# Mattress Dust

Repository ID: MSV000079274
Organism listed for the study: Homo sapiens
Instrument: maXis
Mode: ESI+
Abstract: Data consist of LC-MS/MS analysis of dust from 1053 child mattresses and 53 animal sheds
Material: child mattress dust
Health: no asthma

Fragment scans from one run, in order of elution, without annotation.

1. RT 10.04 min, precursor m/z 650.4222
(333.186,5),(647.470,100),(648.471,86),(650.422,31)

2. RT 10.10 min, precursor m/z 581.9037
(117.090,29),(133.084,100),(144.078,48),(177.111,98),(283.264,48),(333.187,31),(421.242,37),(569.313,35)

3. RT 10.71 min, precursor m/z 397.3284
(382.400,10),(397.327,100)

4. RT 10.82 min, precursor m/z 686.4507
(133.087,12),(134.090,5),(144.075,6),(177.113,12),(188.100,11),(232.130,7),(686.447,100)

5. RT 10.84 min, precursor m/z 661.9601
(133.085,100),(144.076,83),(166.088,95),(177.111,90),(188.104,81),(221.134,48),(287.151,42)

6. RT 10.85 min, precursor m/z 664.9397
(133.084,5),(144.076,6),(177.107,6),(188.105,5),(664.938,100)

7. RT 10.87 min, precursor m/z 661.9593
(131.068,27),(133.085,100),(144.077,54),(177.111,44),(188.103,31),(221.140,37),(232.130,27),(421.238,41),(613.340,33),(659.470,63)

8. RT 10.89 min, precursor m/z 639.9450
(133.087,100),(144.075,59),(166.090,45),(177.112,32),(188.106,37),(197.225,23),(289.162,23),(333.189,35),(377.214,25),(421.243,28)

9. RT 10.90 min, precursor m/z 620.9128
(133.083,6),(144.077,18),(166.091,9),(177.112,6),(620.911,100)

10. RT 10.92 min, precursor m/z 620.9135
(133.086,8),(144.075,4),(166.088,6),(177.110,8),(619.407,4),(620.910,100)

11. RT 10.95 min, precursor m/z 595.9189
(111.119,37),(133.086,84),(144.077,100),(166.088,68),(177.113,80),(221.135,66),(377.214,62),(421.236,58),(525.289,54)

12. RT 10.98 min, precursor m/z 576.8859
(133.086,12),(569.314,9),(576.885,100)

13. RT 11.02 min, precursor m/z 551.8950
(133.085,85),(144.075,41),(177.112,100),(421.241,39),(481.270,30),(525.295,33)

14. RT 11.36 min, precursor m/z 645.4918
(645.492,100),(645.617,4)
